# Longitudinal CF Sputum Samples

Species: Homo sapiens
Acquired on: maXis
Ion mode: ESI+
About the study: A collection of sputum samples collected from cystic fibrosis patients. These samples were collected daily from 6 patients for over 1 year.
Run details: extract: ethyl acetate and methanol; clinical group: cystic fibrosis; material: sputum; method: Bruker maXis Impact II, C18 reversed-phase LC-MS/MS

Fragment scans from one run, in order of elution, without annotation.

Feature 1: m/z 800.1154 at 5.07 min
{"peakList": [[625.3447, 277], [624.8417, 254], [624.3273, 426], [560.8050, 1000], [560.3077, 987], [539.8135, 172], [476.2796, 193], [475.7741, 263], [201.1257, 236], [173.1284, 333]]}

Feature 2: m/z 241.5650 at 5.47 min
{"peakList": [[190.0323, 1000], [173.0678, 105], [170.0513, 130], [168.0571, 436], [151.0308, 185], [142.0639, 153], [127.0424, 89], [116.0619, 85], [115.0521, 87], [114.0377, 113]]}

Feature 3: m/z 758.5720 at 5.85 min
{"peakList": [[668.3721, 67], [602.3243, 80], [521.6833, 66], [481.2688, 71], [242.1519, 75], [184.0723, 1000], [159.0894, 110], [129.1024, 78], [110.0751, 66], [102.0534, 78]]}

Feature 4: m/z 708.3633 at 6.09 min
{"peakList": [[437.1948, 430], [406.8778, 104], [281.2689, 112], [280.2593, 1000], [272.1711, 144], [271.1702, 388], [223.0185, 104], [211.1442, 202], [184.0730, 307], [127.0487, 165]]}

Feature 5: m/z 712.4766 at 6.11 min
{"peakList": [[437.1962, 74], [298.2723, 87], [282.2709, 34], [281.2647, 185], [280.2618, 1000], [250.2516, 74]]}

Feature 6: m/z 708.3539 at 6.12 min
{"peakList": [[648.3189, 44], [527.9977, 42], [437.1928, 253], [298.3024, 38], [298.2712, 64], [280.2621, 1000], [271.1707, 49], [211.1475, 49], [185.0753, 39], [184.0711, 296]]}

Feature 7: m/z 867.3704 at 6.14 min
{"peakList": [[605.5605, 37], [455.1672, 134], [454.1675, 260], [453.1646, 1000], [437.1924, 47]]}

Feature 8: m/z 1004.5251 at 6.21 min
{"peakList": [[1004.5340, 200], [998.5157, 229], [964.8511, 268], [910.4898, 290], [701.2927, 242], [414.1656, 1000], [343.1955, 228], [284.1330, 271], [283.1306, 676], [136.0758, 242]]}

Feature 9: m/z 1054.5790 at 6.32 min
{"peakList": [[1054.5831, 131], [1050.4723, 70], [910.9558, 55], [744.1325, 64], [519.9136, 70], [472.2650, 90], [360.1689, 86], [359.1699, 137], [358.1721, 1000], [259.1628, 58]]}

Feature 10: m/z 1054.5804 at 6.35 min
{"peakList": [[1054.5808, 416], [1051.6052, 113], [1018.8474, 86], [962.0306, 90], [653.9415, 82], [472.2599, 92], [471.2491, 131], [359.1721, 195], [358.1703, 1000], [337.1055, 160]]}

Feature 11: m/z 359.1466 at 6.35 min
{"peakList": [[313.2007, 86], [290.9312, 66], [278.0439, 81], [216.9790, 61], [203.0291, 78], [186.0741, 59], [150.0671, 139], [149.0598, 1000], [106.0366, 76], [105.0336, 593]]}

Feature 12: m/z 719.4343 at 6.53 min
{"peakList": [[509.2538, 126], [506.3581, 133], [483.2535, 112], [359.2224, 125], [356.2906, 181], [339.2840, 154], [339.2572, 188], [335.1733, 169], [200.1021, 296], [184.0713, 1000]]}

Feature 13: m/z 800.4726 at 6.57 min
{"peakList": [[300.2935, 126], [284.2870, 37], [283.2810, 122], [282.2785, 1000], [184.0725, 141]]}

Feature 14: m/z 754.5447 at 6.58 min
{"peakList": [[754.5451, 1000], [496.3628, 62], [495.3517, 121], [467.3587, 86], [383.2710, 66], [382.2700, 426], [268.2267, 87], [260.1927, 90], [184.0708, 472], [86.0943, 86]]}

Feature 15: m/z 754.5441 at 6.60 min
{"peakList": [[754.5427, 1000], [496.3588, 50], [495.3528, 97], [467.3625, 68], [383.2766, 48], [382.2725, 350], [268.2278, 68], [260.1962, 103], [184.0727, 327], [147.1110, 37]]}

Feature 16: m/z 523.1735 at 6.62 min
{"peakList": [[523.1689, 274], [503.1893, 98], [481.2308, 103], [438.1828, 82], [339.2903, 193], [337.2719, 161], [240.0981, 76], [184.0711, 1000], [125.0079, 72], [104.1072, 156]]}

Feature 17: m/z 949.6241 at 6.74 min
{"peakList": [[519.3263, 57], [518.3237, 117], [498.3493, 52], [497.3424, 260], [496.3377, 1000], [478.3295, 57], [184.0741, 55], [104.1053, 70]]}

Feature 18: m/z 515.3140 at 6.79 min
{"peakList": [[515.3090, 56], [479.3302, 51], [460.2564, 79], [459.2444, 1000], [449.1944, 67], [313.2762, 54], [235.1307, 55], [146.9801, 81], [104.1310, 50], [104.1063, 448]]}

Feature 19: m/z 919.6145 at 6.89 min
{"peakList": [[483.3600, 178], [482.3577, 1000], [482.2586, 51], [481.3105, 129], [480.3070, 562], [462.2934, 141], [439.2956, 48], [438.2961, 260], [340.2934, 67], [339.2863, 192]]}

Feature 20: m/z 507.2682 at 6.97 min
{"peakList": [[507.2653, 422], [492.3451, 145], [433.2242, 207], [366.3028, 195], [313.2722, 618], [269.0358, 205], [196.0072, 138], [195.0016, 710], [184.0714, 1000], [176.9905, 471]]}

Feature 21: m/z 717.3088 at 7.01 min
{"peakList": [[717.3152, 297], [658.3120, 86], [657.2769, 139], [397.1712, 82], [256.1327, 91], [238.1052, 80], [212.0196, 83], [184.0719, 1000], [138.1243, 88], [125.0008, 79]]}

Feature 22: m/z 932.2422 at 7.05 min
{"peakList": [[864.9385, 90], [685.8577, 82], [530.3505, 142], [510.3461, 80], [508.3701, 193], [468.3078, 144], [467.3216, 87], [466.3248, 204], [465.3153, 769], [464.3097, 1000]]}

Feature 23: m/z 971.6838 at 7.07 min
{"peakList": [[510.3504, 102], [509.3766, 298], [509.2758, 53], [508.3750, 1000], [508.2719, 112], [506.3658, 88], [506.3290, 59], [464.3120, 117], [365.3081, 61], [104.1039, 92]]}

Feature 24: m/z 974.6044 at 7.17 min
{"peakList": [[898.5165, 74], [631.6200, 69], [630.6126, 237], [612.6018, 73], [508.3713, 95], [465.3156, 191], [464.3144, 1000], [446.3037, 83], [292.2935, 132], [264.2672, 99]]}

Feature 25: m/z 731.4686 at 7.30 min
{"peakList": [[496.3568, 192], [495.3533, 315], [467.3598, 311], [383.2729, 203], [382.2684, 860], [339.2873, 137], [268.2254, 446], [237.1219, 125], [200.1407, 170], [184.0717, 1000]]}

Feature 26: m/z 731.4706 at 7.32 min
{"peakList": [[495.3497, 96], [467.3622, 86], [450.3307, 58], [383.2690, 158], [382.2689, 265], [339.2838, 121], [337.2694, 76], [268.2238, 135], [184.0719, 1000], [120.0789, 71]]}

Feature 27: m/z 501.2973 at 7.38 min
{"peakList": [[495.2301, 39], [462.2725, 49], [461.2613, 1000], [457.2553, 52], [443.2523, 165], [341.3059, 156], [328.2926, 56], [327.2913, 100], [140.0663, 40], [120.9658, 42]]}

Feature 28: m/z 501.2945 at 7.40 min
{"peakList": [[461.2643, 1000], [457.2824, 88], [443.2479, 201], [361.2721, 73], [341.3112, 69], [329.0319, 87], [291.2237, 59], [255.1248, 87], [140.0656, 62], [129.1019, 64]]}

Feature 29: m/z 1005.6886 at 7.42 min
{"peakList": [[783.4261, 32], [547.3561, 51], [546.3461, 189], [536.2852, 36], [527.3848, 40], [526.3702, 49], [525.3683, 296], [524.3694, 1000], [184.0718, 138], [104.1048, 70]]}

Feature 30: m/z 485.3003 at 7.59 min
{"peakList": [[479.2448, 46], [446.2734, 79], [445.2670, 1000], [427.2531, 155], [346.9571, 64], [341.3055, 38], [294.3071, 38], [194.9973, 52], [176.9904, 106], [145.9938, 39]]}

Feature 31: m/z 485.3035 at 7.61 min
{"peakList": [[446.2819, 53], [445.2654, 1000], [427.2623, 107], [365.3011, 69], [342.3040, 64], [216.0585, 62], [195.1011, 60], [195.0015, 51], [176.9937, 194], [117.1389, 54]]}

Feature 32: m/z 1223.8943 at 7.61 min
{"peakList": [[782.5366, 48], [760.5777, 72], [759.5694, 231], [758.5699, 1000], [520.5043, 46], [510.3893, 71], [367.1366, 46], [366.1390, 269], [204.0975, 40], [184.0744, 167]]}

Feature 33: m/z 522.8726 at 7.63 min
{"peakList": [[506.3765, 60], [421.2707, 75], [342.3010, 36], [341.3033, 1000], [331.2081, 46], [184.0730, 235], [155.0092, 129]]}

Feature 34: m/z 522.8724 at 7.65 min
{"peakList": [[460.8909, 35], [421.2691, 67], [376.9744, 41], [354.3021, 85], [341.3038, 1000], [339.2884, 83], [267.2665, 60], [185.0720, 49], [184.0724, 156], [155.0120, 127]]}

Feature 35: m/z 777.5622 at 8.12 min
{"peakList": [[722.4800, 85], [721.4783, 179], [598.4902, 122], [597.4866, 198], [575.5060, 121], [389.3025, 91], [387.2914, 113], [385.2744, 111], [184.0726, 1000], [146.9818, 166]]}

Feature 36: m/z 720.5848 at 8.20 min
{"peakList": [[583.5054, 57], [576.5062, 65], [364.2633, 129], [361.2719, 554], [279.2661, 80], [269.2302, 68], [203.1752, 55], [185.0759, 116], [184.0725, 1000], [133.0985, 49]]}

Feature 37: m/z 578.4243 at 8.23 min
{"peakList": [[495.3050, 76], [281.2567, 70], [277.1737, 70], [264.2662, 95], [246.1273, 69], [184.0728, 1000], [151.0732, 69], [151.0385, 107], [105.1076, 71], [104.1057, 155]]}

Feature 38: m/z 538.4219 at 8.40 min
{"peakList": [[538.4232, 548], [536.3980, 51], [520.4051, 64], [184.0735, 1000], [181.0225, 75], [124.9981, 310], [105.1070, 127], [104.1046, 909], [87.0958, 48], [86.0960, 63]]}

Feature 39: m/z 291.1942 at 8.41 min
{"peakList": [[179.0665, 37], [162.0596, 69], [161.0592, 1000], [134.0668, 115], [133.0646, 769], [119.0436, 53], [118.0396, 191], [103.0547, 54], [92.0242, 30]]}

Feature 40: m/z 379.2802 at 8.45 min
{"peakList": [[251.0871, 54], [250.0871, 105], [233.0785, 166], [232.0741, 1000], [222.0950, 51], [204.0801, 320], [178.0801, 60], [161.0608, 71], [157.0324, 44], [105.0358, 91]]}

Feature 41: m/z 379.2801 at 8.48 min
{"peakList": [[250.0851, 179], [233.0779, 201], [232.0745, 1000], [222.0916, 41], [205.0809, 59], [204.0796, 340], [203.0723, 58], [105.0322, 127]]}

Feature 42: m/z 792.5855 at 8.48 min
{"peakList": [[792.5905, 113], [734.5131, 43], [733.5093, 98], [607.5541, 55], [606.5551, 179], [605.5488, 445], [352.2809, 35], [185.0790, 49], [184.0722, 1000], [146.9812, 59]]}

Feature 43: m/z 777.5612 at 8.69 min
{"peakList": [[722.4798, 88], [721.4822, 181], [598.4742, 59], [597.4830, 188], [389.3057, 79], [387.2876, 88], [385.2743, 49], [185.0749, 56], [184.0723, 1000], [146.9811, 117]]}

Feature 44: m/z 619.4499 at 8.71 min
{"peakList": [[616.1066, 412], [547.3647, 652], [540.3699, 422], [539.9934, 427], [520.5132, 471], [455.3566, 441], [264.2673, 770], [213.1559, 627], [173.1181, 402], [117.0890, 1000]]}

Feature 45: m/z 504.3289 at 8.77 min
{"peakList": [[504.3251, 1000], [445.3025, 275], [444.3125, 428], [392.1999, 154], [375.1681, 134], [332.1824, 213], [254.1406, 324], [249.1061, 209], [236.1290, 275], [208.1311, 151]]}

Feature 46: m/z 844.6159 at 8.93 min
{"peakList": [[844.6212, 231], [842.5950, 156], [841.5869, 65], [789.5868, 77], [787.5640, 98], [785.5452, 118], [783.5269, 114], [185.0761, 68], [184.0715, 1000], [146.9828, 72]]}

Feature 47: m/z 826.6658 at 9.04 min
{"peakList": [[826.6650, 56], [824.6466, 105], [824.5585, 32], [823.6411, 53], [769.4757, 32], [765.5724, 57], [185.0752, 112], [184.0727, 1000], [146.9781, 38]]}

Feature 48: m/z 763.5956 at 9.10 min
{"peakList": [[761.5897, 264], [760.5829, 430], [759.5743, 78], [185.0762, 98], [184.0729, 1000]]}

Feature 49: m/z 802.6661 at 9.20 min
{"peakList": [[800.6534, 40], [747.4937, 157], [746.4796, 32], [745.4729, 75], [623.5005, 107], [621.4825, 64], [601.5200, 45], [185.0761, 39], [184.0729, 1000], [146.9818, 114]]}

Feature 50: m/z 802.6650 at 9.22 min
{"peakList": [[747.4926, 114], [745.4823, 43], [623.4988, 152], [621.4817, 34], [601.5162, 54], [185.0780, 76], [184.0727, 1000], [146.9801, 124]]}

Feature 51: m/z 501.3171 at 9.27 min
{"peakList": [[501.3194, 1000], [499.2809, 89], [498.4950, 88], [401.2270, 64], [363.2841, 53], [319.1139, 65], [201.1621, 74], [181.0865, 61], [163.1103, 103], [109.0965, 91]]}

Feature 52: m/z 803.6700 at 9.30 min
{"peakList": [[748.4898, 110], [747.4962, 271], [745.4744, 65], [625.5247, 55], [624.5036, 82], [623.5014, 278], [621.4805, 61], [601.5128, 101], [184.0725, 1000], [146.9804, 212]]}

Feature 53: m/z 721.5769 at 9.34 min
{"peakList": [[666.4886, 104], [583.5023, 38], [542.4852, 103], [364.2604, 257], [362.2761, 101], [361.2726, 653], [269.2250, 34], [203.1805, 83], [185.0765, 68], [184.0728, 1000]]}

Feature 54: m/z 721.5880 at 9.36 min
{"peakList": [[666.4835, 80], [542.4878, 110], [364.2609, 166], [362.2763, 91], [361.2730, 700], [279.2682, 64], [269.2252, 56], [203.1772, 83], [185.0761, 67], [184.0721, 1000]]}

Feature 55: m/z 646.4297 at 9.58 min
{"peakList": [[646.4293, 1000], [587.4056, 167], [586.4110, 184], [535.2894, 64], [534.3082, 157], [474.3078, 73], [474.2767, 77], [280.1563, 103], [251.1298, 62], [234.1524, 114]]}

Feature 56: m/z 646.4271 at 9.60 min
{"peakList": [[646.4296, 1000], [644.4008, 61], [587.4095, 84], [586.4015, 239], [535.3130, 77], [534.2981, 92], [474.2825, 87], [280.1539, 97], [268.0985, 64], [234.1488, 113]]}

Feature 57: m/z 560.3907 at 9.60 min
{"peakList": [[560.3951, 1000], [558.3726, 133], [500.3680, 126], [449.2685, 138], [448.2600, 412], [446.2538, 72], [336.1415, 70], [237.1282, 82], [236.1291, 172], [193.1214, 69]]}

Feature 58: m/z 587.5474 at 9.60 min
{"peakList": [[587.5507, 1000], [437.3354, 67], [264.2722, 86], [235.0709, 79], [233.0325, 81], [207.0456, 72], [185.0762, 76], [172.1230, 79], [141.1291, 115], [133.0663, 70]]}

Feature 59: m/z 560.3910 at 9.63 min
{"peakList": [[560.3915, 1000], [558.3737, 106], [448.2723, 345], [446.2494, 151], [336.1390, 95], [236.1269, 227], [216.0966, 83], [199.0972, 106], [182.1244, 71], [181.0869, 74]]}

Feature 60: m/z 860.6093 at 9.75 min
{"peakList": [[858.6063, 121], [842.5987, 153], [519.4967, 283], [518.4917, 1000], [500.4842, 202], [488.4820, 88], [263.2566, 93], [262.2517, 576], [185.0724, 104], [184.0712, 859]]}

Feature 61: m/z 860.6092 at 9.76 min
{"peakList": [[858.6049, 156], [843.5988, 202], [842.5981, 315], [519.4952, 408], [518.4934, 1000], [500.4817, 180], [280.2648, 177], [263.2551, 220], [262.2527, 949], [184.0725, 848]]}

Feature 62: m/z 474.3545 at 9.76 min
{"peakList": [[474.3555, 1000], [417.2538, 234], [363.1994, 112], [362.2265, 268], [362.1988, 175], [361.1896, 903], [306.1317, 149], [305.1277, 552], [250.0784, 109], [249.0649, 445]]}

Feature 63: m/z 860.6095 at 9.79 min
{"peakList": [[858.6066, 77], [842.6073, 133], [519.4938, 172], [518.4896, 717], [502.4966, 79], [500.4840, 157], [263.2560, 103], [262.2524, 701], [184.0719, 1000], [146.9808, 136]]}

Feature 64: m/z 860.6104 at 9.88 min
{"peakList": [[858.5933, 208], [857.5851, 85], [800.5126, 68], [797.5222, 107], [675.5350, 101], [519.4917, 66], [518.4932, 109], [517.3124, 81], [185.0772, 140], [184.0734, 1000]]}

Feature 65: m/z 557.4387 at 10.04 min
{"peakList": [[557.4381, 1000], [459.3483, 39], [448.2729, 27], [379.3171, 25], [365.1895, 23], [329.1498, 25], [262.2410, 33], [255.2558, 36], [153.1195, 32]]}

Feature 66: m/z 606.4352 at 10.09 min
{"peakList": [[606.4286, 97], [546.4225, 73], [435.2911, 118], [434.2896, 245], [323.1696, 128], [322.1639, 1000], [322.1305, 78], [304.1540, 242], [277.1601, 130], [276.1607, 240]]}

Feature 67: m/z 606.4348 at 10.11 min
{"peakList": [[606.4354, 144], [435.2897, 100], [434.2921, 415], [323.1674, 198], [322.1617, 1000], [304.1519, 115], [281.1386, 87], [276.1588, 484], [217.1215, 92], [151.1167, 79]]}

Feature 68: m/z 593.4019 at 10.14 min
{"peakList": [[593.4030, 1000], [591.3785, 199], [481.2769, 154], [421.2563, 113], [213.0731, 284], [195.0629, 69], [185.0859, 78], [184.0701, 169], [149.0592, 76], [104.1029, 75]]}

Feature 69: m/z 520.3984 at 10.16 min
{"peakList": [[520.4045, 538], [408.2723, 237], [278.1349, 293], [250.1428, 1000], [237.1111, 256], [232.1393, 246], [191.1042, 371], [190.1192, 189], [181.1196, 197], [149.0961, 191]]}

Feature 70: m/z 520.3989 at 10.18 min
{"peakList": [[520.4024, 376], [418.2465, 89], [297.1538, 108], [296.1499, 190], [278.1430, 188], [251.1460, 333], [250.1420, 1000], [237.1172, 97], [209.1127, 332], [191.1032, 244]]}

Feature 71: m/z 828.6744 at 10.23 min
{"peakList": [[828.6763, 40], [825.6638, 32], [783.5359, 35], [774.5233, 53], [773.5034, 99], [769.4822, 31], [650.5742, 38], [649.5120, 103], [184.0728, 1000], [146.9827, 65]]}

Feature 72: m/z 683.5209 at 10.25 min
{"peakList": [[309.1599, 88], [308.1500, 1000], [290.1413, 162], [280.1565, 110], [272.1214, 79], [262.1412, 194], [251.0926, 152], [244.1286, 100], [216.1386, 126], [184.0740, 110]]}

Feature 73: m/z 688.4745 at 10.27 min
{"peakList": [[688.4727, 688], [686.4570, 75], [629.4618, 76], [628.4543, 143], [516.3202, 65], [309.1541, 69], [308.1470, 104], [269.1024, 61], [251.0885, 193], [184.0718, 1000]]}

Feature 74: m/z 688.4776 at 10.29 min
{"peakList": [[688.4742, 1000], [686.4625, 56], [629.4619, 50], [628.4495, 173], [626.4413, 43], [576.3430, 74], [516.3282, 82], [308.1467, 92], [251.0906, 134], [184.0719, 796]]}

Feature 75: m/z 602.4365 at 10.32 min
{"peakList": [[602.4396, 1000], [600.4218, 219], [491.3149, 117], [490.3088, 240], [488.2969, 68], [378.1896, 86], [227.0945, 55], [207.0635, 52], [193.1408, 47], [179.0708, 47]]}

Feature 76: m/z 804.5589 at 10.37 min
{"peakList": [[749.5068, 79], [747.4945, 115], [745.4979, 119], [625.5220, 151], [623.4915, 81], [621.4822, 200], [361.2716, 90], [185.0796, 67], [184.0727, 1000], [146.9809, 98]]}

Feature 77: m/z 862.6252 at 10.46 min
{"peakList": [[844.5953, 141], [521.5096, 231], [520.5070, 1000], [502.5087, 133], [282.2762, 109], [265.2700, 272], [264.2692, 851], [252.2649, 77], [185.0737, 104], [184.0719, 417]]}

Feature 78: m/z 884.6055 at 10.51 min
{"peakList": [[884.6094, 1000], [880.6966, 20], [830.5704, 17], [825.5701, 19], [825.5038, 24], [816.5638, 17], [393.1927, 18], [305.9776, 31], [291.2305, 18], [184.0688, 70]]}

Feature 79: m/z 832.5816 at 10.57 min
{"peakList": [[832.5820, 819], [774.5102, 326], [773.5101, 444], [771.4872, 167], [651.5197, 119], [650.5223, 400], [649.5197, 546], [627.5341, 116], [184.0726, 1000], [146.9812, 199]]}

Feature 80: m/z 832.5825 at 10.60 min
{"peakList": [[832.5824, 676], [774.5118, 185], [773.5029, 567], [771.4937, 127], [651.5212, 133], [650.5222, 354], [649.5181, 664], [627.5367, 129], [184.0730, 1000], [146.9809, 380]]}

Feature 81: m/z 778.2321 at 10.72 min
{"peakList": [[774.6301, 108], [723.4900, 104], [429.0840, 103], [390.2750, 209], [373.0964, 144], [372.1003, 108], [371.0946, 195], [361.2757, 128], [356.0730, 114], [184.0717, 1000]]}

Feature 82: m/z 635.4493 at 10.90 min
{"peakList": [[635.4492, 1000], [633.4306, 165], [618.6439, 53], [616.6283, 61], [603.5318, 58], [523.3187, 232], [393.1957, 53], [293.1654, 64], [269.3161, 70], [268.2971, 168]]}

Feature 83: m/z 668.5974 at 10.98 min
{"peakList": [[668.5932, 1000], [593.5122, 78], [375.3694, 83], [368.1106, 84], [283.2615, 73], [253.1324, 69], [253.0660, 78], [247.1227, 64], [149.1336, 72], [138.1257, 76]]}

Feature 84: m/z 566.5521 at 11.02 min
{"peakList": [[447.1333, 86], [389.3517, 66], [310.3098, 110], [284.2906, 77], [283.2824, 112], [282.2772, 251], [265.2707, 150], [264.2671, 1000], [236.2356, 78], [135.1137, 76]]}

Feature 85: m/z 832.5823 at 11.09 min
{"peakList": [[832.5828, 937], [830.5720, 354], [775.5183, 128], [773.5090, 506], [771.4958, 100], [650.5087, 168], [649.5138, 518], [627.5394, 137], [184.0714, 1000], [146.9809, 205]]}

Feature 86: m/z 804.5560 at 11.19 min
{"peakList": [[802.5829, 73], [749.5099, 232], [745.4859, 223], [625.5215, 160], [621.4868, 162], [603.5351, 98], [386.2793, 80], [184.0721, 1000], [146.9812, 123], [86.1002, 79]]}

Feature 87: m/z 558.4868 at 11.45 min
{"peakList": [[558.4865, 1000], [415.3542, 61], [289.1095, 70], [283.2789, 48], [276.1713, 57], [239.1231, 60], [205.1981, 67], [195.0504, 59], [193.1921, 50], [166.0937, 56]]}

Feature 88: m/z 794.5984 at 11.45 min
{"peakList": [[794.6005, 113], [792.5846, 175], [735.5253, 77], [734.5128, 99], [733.5193, 167], [587.5400, 57], [184.0733, 1000], [146.9787, 71]]}

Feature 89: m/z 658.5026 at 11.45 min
{"peakList": [[658.5003, 1000], [656.4871, 372], [601.5187, 61], [546.3663, 189], [545.3679, 67], [544.3671, 131], [329.1581, 59], [264.1246, 53], [197.1104, 55], [167.0341, 53]]}

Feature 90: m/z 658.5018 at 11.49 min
{"peakList": [[658.5046, 1000], [656.4874, 94], [547.3738, 63], [546.3748, 209], [434.2597, 89], [416.2363, 75], [265.1237, 37], [227.0910, 43], [196.0726, 38], [101.0685, 42]]}

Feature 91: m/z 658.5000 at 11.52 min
{"peakList": [[658.4975, 1000], [656.4906, 48], [547.3727, 50], [546.3802, 196], [435.2419, 50], [434.2529, 82], [432.2358, 31], [261.1214, 32], [241.0609, 34], [163.1122, 37]]}

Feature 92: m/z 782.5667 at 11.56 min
{"peakList": [[782.5665, 738], [724.4970, 196], [723.4932, 490], [601.5079, 58], [600.5039, 262], [599.4977, 508], [578.5268, 124], [577.5200, 216], [184.0734, 1000], [146.9812, 766]]}

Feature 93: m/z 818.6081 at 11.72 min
{"peakList": [[816.6095, 122], [814.6213, 68], [809.5773, 76], [783.5565, 80], [759.5178, 70], [724.4952, 64], [185.0726, 85], [184.1394, 60], [184.0713, 1000], [146.9865, 101]]}

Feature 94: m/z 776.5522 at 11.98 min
{"peakList": [[776.5572, 182], [774.5424, 182], [773.4999, 107], [733.4942, 94], [731.4968, 97], [721.4622, 121], [361.2776, 98], [186.0713, 140], [184.0707, 1000], [164.0060, 232]]}

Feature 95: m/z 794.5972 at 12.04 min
{"peakList": [[794.5931, 98], [792.5936, 106], [734.5244, 140], [733.5204, 208], [723.4892, 40], [625.5091, 54], [195.0026, 45], [185.0759, 42], [184.0725, 1000], [146.9821, 161]]}

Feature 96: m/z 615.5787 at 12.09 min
{"peakList": [[615.5823, 1000], [369.1992, 51], [299.1069, 43], [283.2591, 37], [282.2807, 82], [265.2729, 42], [264.2706, 113], [181.0807, 45], [167.0671, 34], [135.1113, 47]]}

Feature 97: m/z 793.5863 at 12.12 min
{"peakList": [[793.5956, 123], [791.5256, 50], [735.5240, 115], [734.5153, 165], [733.5173, 266], [609.5219, 79], [587.5311, 98], [185.0744, 159], [184.0728, 1000], [146.9835, 79]]}

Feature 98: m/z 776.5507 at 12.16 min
{"peakList": [[774.5283, 232], [733.5153, 115], [633.5261, 106], [632.5016, 125], [597.4897, 140], [387.2972, 101], [385.2679, 123], [184.0732, 1000], [164.0063, 130], [146.9830, 267]]}

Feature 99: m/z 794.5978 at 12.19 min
{"peakList": [[792.5886, 274], [791.5858, 74], [755.5211, 68], [735.5289, 87], [734.5217, 114], [733.5050, 135], [186.0768, 77], [184.0731, 1000], [163.1466, 107], [146.9799, 96]]}

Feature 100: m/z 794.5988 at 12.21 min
{"peakList": [[794.6011, 129], [792.5836, 247], [735.5209, 99], [734.5141, 235], [733.5096, 186], [731.4860, 65], [587.5345, 70], [184.0726, 1000], [146.9815, 174], [86.0959, 62]]}

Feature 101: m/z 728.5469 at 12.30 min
{"peakList": [[669.4355, 82], [546.4672, 64], [545.4439, 75], [523.4781, 57], [364.2863, 106], [363.2856, 112], [339.2848, 103], [338.2755, 109], [337.2694, 229], [184.0730, 1000]]}

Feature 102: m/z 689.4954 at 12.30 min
{"peakList": [[689.4916, 1000], [686.4500, 86], [578.3652, 151], [563.7648, 92], [465.2514, 77], [333.1649, 82], [271.1392, 102], [259.1923, 90], [184.0735, 81], [177.1080, 80]]}

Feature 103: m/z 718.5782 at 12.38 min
{"peakList": [[680.4696, 49], [679.4647, 130], [578.5316, 73], [531.3859, 56], [352.1942, 49], [337.1888, 48], [306.1320, 79], [298.1400, 67], [184.0741, 1000], [164.0117, 162]]}

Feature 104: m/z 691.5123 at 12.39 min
{"peakList": [[691.5144, 1000], [689.4931, 252], [579.4304, 79], [579.3827, 209], [307.1852, 75], [272.1328, 82], [225.1102, 72], [202.0483, 72], [184.0734, 277], [139.0791, 105]]}

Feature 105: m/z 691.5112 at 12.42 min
{"peakList": [[691.5105, 1000], [689.4992, 338], [580.3692, 45], [579.3804, 118], [552.5148, 45], [465.2318, 79], [329.2797, 46], [243.0766, 46], [196.1033, 53], [184.0721, 319]]}

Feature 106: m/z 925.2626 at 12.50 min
{"peakList": [[923.0152, 447], [922.0099, 1000], [445.1138, 131], [429.0956, 132], [372.0965, 119], [371.1039, 179], [357.0695, 116], [355.0713, 316], [300.0623, 95], [239.0895, 85]]}

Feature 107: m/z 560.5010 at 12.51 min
{"peakList": [[560.5036, 1000], [501.4588, 45], [471.4159, 47], [445.3973, 44], [444.3409, 81], [349.2700, 49], [277.1493, 45], [229.0033, 64], [225.2189, 49], [137.0700, 47]]}

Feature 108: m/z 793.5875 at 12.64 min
{"peakList": [[793.5907, 185], [791.5587, 138], [790.5210, 139], [735.5290, 171], [734.5247, 239], [733.5111, 356], [607.5060, 107], [184.0718, 1000], [146.9786, 189], [104.1011, 164]]}

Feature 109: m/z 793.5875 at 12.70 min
{"peakList": [[736.5481, 76], [735.5247, 143], [734.5171, 210], [733.5078, 386], [649.5082, 87], [184.0724, 1000], [164.9911, 105], [146.9791, 145], [111.1213, 95], [86.0948, 267]]}

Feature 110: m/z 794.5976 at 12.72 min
{"peakList": [[794.6064, 108], [792.5813, 395], [790.5778, 83], [735.5222, 177], [734.5154, 160], [733.5135, 232], [609.5214, 86], [195.0086, 126], [184.0733, 1000], [146.9785, 96]]}

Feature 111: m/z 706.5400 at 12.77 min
{"peakList": [[704.5382, 71], [703.5755, 55], [546.4161, 69], [462.2837, 63], [434.2877, 63], [322.1631, 106], [286.1416, 137], [184.0733, 1000], [124.9981, 63], [111.1169, 57]]}

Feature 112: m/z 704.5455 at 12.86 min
{"peakList": [[704.5430, 132], [434.3274, 124], [434.2839, 115], [350.1549, 176], [340.2973, 114], [339.2876, 195], [322.1702, 155], [304.1504, 129], [286.1437, 127], [184.0716, 1000]]}

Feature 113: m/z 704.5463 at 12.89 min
{"peakList": [[463.2911, 109], [434.2880, 298], [350.1637, 100], [340.2867, 157], [339.2915, 237], [322.1683, 215], [304.1604, 157], [286.1441, 254], [245.1114, 93], [184.0726, 1000]]}

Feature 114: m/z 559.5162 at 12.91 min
{"peakList": [[559.5104, 1000], [557.5008, 427], [557.3456, 69], [540.4110, 86], [502.3402, 71], [458.3480, 75], [225.0888, 88], [196.9969, 79], [167.1314, 68], [127.1170, 105]]}

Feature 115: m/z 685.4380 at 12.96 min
{"peakList": [[685.4334, 1000], [553.3365, 57], [519.3718, 59], [475.4260, 52], [404.2952, 95], [250.2558, 61], [233.1606, 62], [187.1478, 54], [151.1255, 69], [103.0376, 96]]}

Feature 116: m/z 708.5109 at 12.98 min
{"peakList": [[706.5444, 117], [665.4840, 94], [664.4512, 287], [663.4579, 321], [608.3970, 278], [607.3879, 423], [552.3365, 123], [551.3290, 652], [495.2728, 322], [184.0731, 1000]]}

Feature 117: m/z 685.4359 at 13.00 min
{"peakList": [[685.4352, 1000], [682.5846, 5], [666.4702, 5], [664.4538, 6], [609.3989, 17], [608.3995, 8], [552.3329, 13], [551.3372, 6], [497.2701, 18], [496.2668, 17]]}

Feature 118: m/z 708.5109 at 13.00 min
{"peakList": [[664.4603, 329], [663.4547, 943], [608.3936, 397], [607.3906, 1000], [552.3289, 320], [551.3300, 963], [496.2646, 160], [495.2646, 507], [439.1961, 118], [184.0716, 661]]}
